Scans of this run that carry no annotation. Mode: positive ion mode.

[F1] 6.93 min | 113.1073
58.065 53
70.065 999
72.080 23
95.060 85
96.081 242
113.107 123

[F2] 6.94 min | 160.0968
55.054 30
56.050 40
69.034 247
70.065 405
72.080 45
86.060 351
96.080 36
98.060 999
98.097 137
100.075 860
112.076 32
124.076 155
142.086 953
160.097 500

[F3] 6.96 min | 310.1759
56.050 49
65.039 27
83.061 77
84.044 754
85.029 140
91.054 515
101.071 30
129.065 123
130.050 999
136.075 132
147.077 97
247.108 34
248.091 70
265.117 119

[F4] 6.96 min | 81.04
53.998 503
54.034 999

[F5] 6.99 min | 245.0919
115.054 739
142.066 148
170.059 999
181.097 44

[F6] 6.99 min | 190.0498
89.038 203
116.050 295
134.060 29
162.055 999
190.049 390

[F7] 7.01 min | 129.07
56.050 118
83.060 999

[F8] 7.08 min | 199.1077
66.034 145
69.070 131
84.045 269
108.068 162
109.077 137
111.117 111
112.076 345
121.076 592
125.071 236
133.076 311
135.092 453
163.087 573
181.096 423
199.107 999

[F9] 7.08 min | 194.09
65.039 21
67.042 30
80.049 43
96.044 45
110.060 129
122.023 27
126.056 158
136.039 55
153.065 999

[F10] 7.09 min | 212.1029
56.050 73
58.065 217
70.065 280
72.081 172
83.060 248
90.091 155
97.076 81
109.076 156
123.011 215
124.087 999
138.103 89
166.097 609
168.068 86
170.092 192

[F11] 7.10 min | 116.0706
55.018 145
55.054 123
56.058 25
57.034 74
70.065 485
71.049 999
72.081 541
73.084 79
98.060 212
98.096 42
99.044 313
116.071 524

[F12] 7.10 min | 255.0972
53.039 122
56.050 105
81.034 510
83.049 51
83.060 52
84.045 999
84.081 148
109.029 387
126.055 171
129.066 27
130.050 859
147.075 21
150.092 108
213.125 82

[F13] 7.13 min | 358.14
96.044 244
112.022 68
121.010 141
133.052 101
140.016 981
149.005 205
166.032 622
182.026 125
208.041 999
225.069 229
253.064 68
271.073 318
295.074 99
313.084 227

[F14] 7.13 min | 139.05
66.034 96
70.065 73
93.045 423
97.076 56
98.096 61
111.092 61
121.039 999
139.050 41

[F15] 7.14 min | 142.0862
55.055 145
56.050 69
59.060 39
68.050 509
69.070 165
70.065 30
72.081 52
73.085 31
86.060 70
96.081 779
100.076 624
101.079 75
124.075 44
142.087 999

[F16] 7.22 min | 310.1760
56.050 51
83.060 73
84.045 762
85.028 107
91.054 434
101.070 30
102.055 27
129.066 141
130.050 999
136.076 120
147.077 113
247.108 41
248.091 66
265.116 115

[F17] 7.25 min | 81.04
53.998 344
54.034 999

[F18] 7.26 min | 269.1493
58.066 35
72.045 78
98.984 25
100.075 999
130.050 25
169.133 470
210.112 25
235.151 24
269.149 409

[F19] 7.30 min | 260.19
60.081 41
71.086 25
84.081 30
85.029 999
93.085 21
108.916 23
118.085 25
201.113 186
203.860 24
260.187 372

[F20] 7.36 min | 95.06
53.998 999
54.034 717
68.049 65
95.060 349

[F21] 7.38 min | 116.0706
55.018 426
55.054 124
56.050 22
57.034 122
65.063 14
70.065 443
71.049 220
72.081 371
73.084 77
98.060 422
99.044 29
116.071 999

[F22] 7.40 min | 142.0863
55.054 61
56.050 73
68.049 791
69.070 53
86.060 40
96.081 747
100.076 268
114.055 44
142.087 999

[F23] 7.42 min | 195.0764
65.039 185
92.050 337
120.044 999

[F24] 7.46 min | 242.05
80.049 39
93.057 47
109.052 255
110.060 440
140.016 74
142.864 36
148.039 66
152.032 337
154.032 253
182.027 999
191.878 36
196.044 54
201.008 79
224.039 81

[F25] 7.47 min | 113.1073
58.065 53
70.065 999
95.060 136
96.064 46
96.081 244
113.107 163

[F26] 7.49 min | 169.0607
54.034 76
55.018 22
68.050 51
81.045 38
84.045 35
95.060 199
96.044 28
96.069 107
97.076 162
123.055 999
125.071 144
169.060 176

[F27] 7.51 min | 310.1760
83.060 50
84.045 435
91.054 258
101.070 38
129.066 124
130.050 999
136.075 135
147.077 123
247.108 51
248.090 89
265.116 125

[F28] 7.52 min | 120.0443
65.039 744
79.021 29
92.050 999
110.060 23
120.044 834

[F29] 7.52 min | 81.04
53.998 362
54.034 999
63.932 26
67.019 27

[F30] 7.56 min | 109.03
62.990 999
65.005 524
109.032 300

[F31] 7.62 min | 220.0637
56.050 457
62.929 23
80.050 22
81.057 53
84.044 610
88.039 999
112.039 52
130.050 882
187.883 65
196.883 22

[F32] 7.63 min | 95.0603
53.998 999
54.034 705
68.050 120
95.060 631

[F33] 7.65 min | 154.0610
52.018 38
68.013 531
69.045 113
94.040 40
95.024 713
95.060 77
110.071 34
112.050 999
136.050 369
154.062 926

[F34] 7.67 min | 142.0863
56.050 71
68.049 827
70.065 17
82.065 17
86.060 36
96.081 708
100.076 200
114.055 35
142.087 999

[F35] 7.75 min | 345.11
56.050 40
68.049 30
74.006 83
74.023 33
84.045 35
93.070 21
116.017 102
120.012 34
120.995 32
130.051 128
162.022 999

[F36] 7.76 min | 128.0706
51.073 60
52.987 47
69.034 60
72.045 501
82.065 529
86.096 80
100.040 315
100.076 490
128.070 999

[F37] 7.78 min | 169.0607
54.034 77
68.050 40
81.045 62
84.044 50
95.060 190
96.044 28
96.068 145
97.076 274
123.055 999
125.071 279
152.034 25
169.060 185

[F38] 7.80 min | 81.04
53.998 340
54.034 999

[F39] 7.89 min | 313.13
96.044 391
108.045 48
112.022 82
121.011 185
133.052 111
138.037 46
140.016 999
149.006 210
166.033 579
182.027 154
208.042 723
225.070 82
254.048 46
271.074 184

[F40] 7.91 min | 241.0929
53.002 24
55.029 82
57.034 73
67.018 215
82.040 24
97.029 46
110.035 254
125.108 20
127.062 107
128.045 999
171.114 21
182.055 21

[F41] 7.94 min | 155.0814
68.050 80
95.060 999
109.076 135
114.091 53
137.072 550
155.082 190

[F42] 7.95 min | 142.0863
55.054 29
56.050 127
68.049 402
96.081 329
100.076 999
142.087 427

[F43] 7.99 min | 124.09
80.049 83
83.060 159
96.044 261
124.087 999

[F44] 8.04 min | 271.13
65.039 28
67.054 28
96.044 119
97.048 30
108.021 73
109.053 36
140.017 255
141.020 94
142.032 31
151.040 999
162.022 71
166.033 83
182.027 39
183.031 77

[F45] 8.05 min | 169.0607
54.034 68
68.050 34
78.034 154
81.045 78
84.044 52
95.060 233
96.044 22
96.068 165
97.076 311
100.076 45
123.055 999
125.071 299
152.034 947
169.060 216

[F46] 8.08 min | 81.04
53.998 323
54.034 999

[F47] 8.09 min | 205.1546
56.050 29
66.034 23
100.076 904
101.079 999
107.060 39
121.966 22
143.090 48
146.081 25
148.087 25
160.097 34
161.100 156

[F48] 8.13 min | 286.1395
68.050 57
83.060 40
95.060 999
112.087 174
136.088 117
154.097 942
286.137 78

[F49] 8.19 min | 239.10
57.998 24
64.927 164
71.911 29
89.060 31
105.034 28
151.084 200
165.137 43
191.879 179
193.135 118
214.895 56
215.897 56
239.099 999

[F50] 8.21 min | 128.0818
57.045 390
82.065 101
86.060 99
123.124 13
128.081 999

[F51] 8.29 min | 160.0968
55.055 46
56.050 64
58.065 147
59.049 30
59.073 54
60.081 162
100.076 999

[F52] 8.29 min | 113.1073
53.039 26
58.065 100
70.065 999
72.081 26
79.054 24
81.057 27
95.060 116
96.064 63
96.081 377
113.107 226

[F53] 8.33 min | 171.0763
56.050 39
57.057 21
68.050 21
72.045 23
81.045 177
95.060 85
96.068 637
97.076 327
125.071 999
125.108 245
171.075 539

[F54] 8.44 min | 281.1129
53.039 37
56.050 98
79.054 94
83.060 85
84.045 990
85.076 23
101.071 22
107.049 696
129.065 154
130.050 999
147.077 94
152.071 114
222.835 20
239.152 20

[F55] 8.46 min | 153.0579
53.002 81
61.028 24
65.005 63
71.049 999
89.060 30
107.061 25
111.044 23
112.050 78
113.034 22
117.037 27
135.047 333
153.058 118

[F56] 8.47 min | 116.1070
55.055 53
56.058 33
58.065 55
70.065 202
72.081 999
73.084 128
74.096 27
75.100 27
84.081 28
98.060 41
98.096 127
99.105 58
116.107 159

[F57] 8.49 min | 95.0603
53.998 719
54.034 565
68.050 255
75.915 16
95.060 999

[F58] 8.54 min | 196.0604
55.018 26
65.039 210
100.076 57
111.044 107
121.028 999
151.062 173
169.133 61

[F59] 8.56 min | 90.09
70.065 116
72.081 999
90.091 469

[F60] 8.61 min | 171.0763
57.057 26
68.050 55
81.045 55
95.060 450
96.069 989
97.076 202
108.081 35
125.071 574
125.108 321
171.075 999

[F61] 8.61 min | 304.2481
53.002 44
55.055 116
69.070 652
111.117 999
199.169 130

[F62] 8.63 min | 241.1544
58.065 333
70.065 61
72.081 7
84.081 132
98.096 16
128.107 32
144.101 8
196.097 46
241.154 999

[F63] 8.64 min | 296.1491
57.034 40
60.081 97
84.081 20
85.029 999
107.049 327
144.102 28
237.075 90
296.150 357

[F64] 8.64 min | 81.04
53.998 465
54.034 999

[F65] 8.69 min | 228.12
70.065 34
86.071 33
114.066 999
115.063 140
115.070 806
166.098 23

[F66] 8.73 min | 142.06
68.050 25
69.053 43
82.029 26
95.060 241
96.058 132
96.064 999

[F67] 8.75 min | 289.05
62.929 517
71.061 34
112.051 44
114.066 79
122.962 190
123.982 124
145.979 23
193.998 999
217.014 112
289.048 594

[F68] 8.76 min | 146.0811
62.929 22
69.034 57
84.081 492
86.060 999
87.044 54
100.076 21
100.112 21
128.070 32
146.081 336

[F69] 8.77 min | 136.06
54.034 53
68.050 117
95.060 999
119.035 23
136.062 168

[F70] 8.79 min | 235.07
62.929 613
76.021 465
85.011 155
104.017 986
130.032 467
147.058 166
160.108 86
187.883 999
188.886 295
189.071 167
190.054 285
193.064 268
210.900 388
211.903 309

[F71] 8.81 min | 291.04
64.927 517
111.965 53
112.051 63
124.959 194
125.980 97
138.976 22
177.987 30
195.997 999
219.013 124
291.043 533

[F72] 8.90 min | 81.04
53.998 290
54.034 999
63.037 26

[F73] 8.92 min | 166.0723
114.066 999
115.070 45
124.050 56
149.045 34
166.073 275

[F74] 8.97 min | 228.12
86.071 43
114.066 999
115.063 137
115.070 768

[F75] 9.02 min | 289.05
62.929 206
112.050 24
114.066 999
115.070 39
122.962 80
123.982 44
193.998 456
217.014 55
227.124 39
229.153 54
289.048 279

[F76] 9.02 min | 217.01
62.929 464
71.060 23
72.081 22
109.966 23
112.050 56
121.966 20
122.962 133
123.982 78
136.977 22
151.977 25
166.004 23
175.988 27
193.998 999

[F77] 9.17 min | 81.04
53.998 470
54.034 999

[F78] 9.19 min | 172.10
62.929 53
68.050 747
107.951 36
114.055 999
126.111 115
172.097 34

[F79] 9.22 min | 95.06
53.998 999
54.034 624
68.050 127
95.060 655

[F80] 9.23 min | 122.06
53.003 67
58.066 999
61.011 186
62.990 20
66.042 21
79.021 132

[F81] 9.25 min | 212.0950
53.002 20
58.065 154
59.049 28
70.065 9
72.081 128
86.096 6
88.075 33
90.091 79
123.011 128
141.021 8
168.068 43
171.112 7
212.096 999

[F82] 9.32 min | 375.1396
80.049 238
85.029 30
108.044 999
140.070 83
182.081 911

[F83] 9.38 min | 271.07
96.044 379
112.022 115
121.010 44
140.016 999
149.006 59
166.033 111
182.027 433
208.042 191
254.048 35

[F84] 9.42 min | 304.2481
53.002 57
55.054 91
69.070 728
83.086 20
85.029 81
111.116 999
199.168 105

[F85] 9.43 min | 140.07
68.049 36
96.044 999
98.984 30
112.095 26
140.071 760

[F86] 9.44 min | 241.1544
58.065 322
70.065 64
84.081 140
98.097 14
128.107 18
144.101 21
168.101 17
196.096 69
241.153 999

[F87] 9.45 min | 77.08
59.069 999
60.077 664
77.079 315

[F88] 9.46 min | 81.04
53.998 390
54.034 999
61.029 25

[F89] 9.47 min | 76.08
58.066 999
59.073 636

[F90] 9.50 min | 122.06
53.002 40
58.066 999
61.011 162
62.990 48
79.021 155
107.073 25
122.063 74

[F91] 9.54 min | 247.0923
57.034 18
69.034 54
70.029 53
71.013 67
85.028 185
87.055 43
88.039 73
90.055 340
97.029 236
111.056 247
115.039 119
124.087 20
157.061 187
247.093 999

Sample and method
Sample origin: Homo sapiens
Acquired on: Q Exactive
Sample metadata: method: pHILIC, Q Exactive, positive mode MS/MS; extract: chloroform/methanol/water (1:3:1); smoking: ExSmoker; clinical group: resistant hypertension patients; material: urine
Dataset: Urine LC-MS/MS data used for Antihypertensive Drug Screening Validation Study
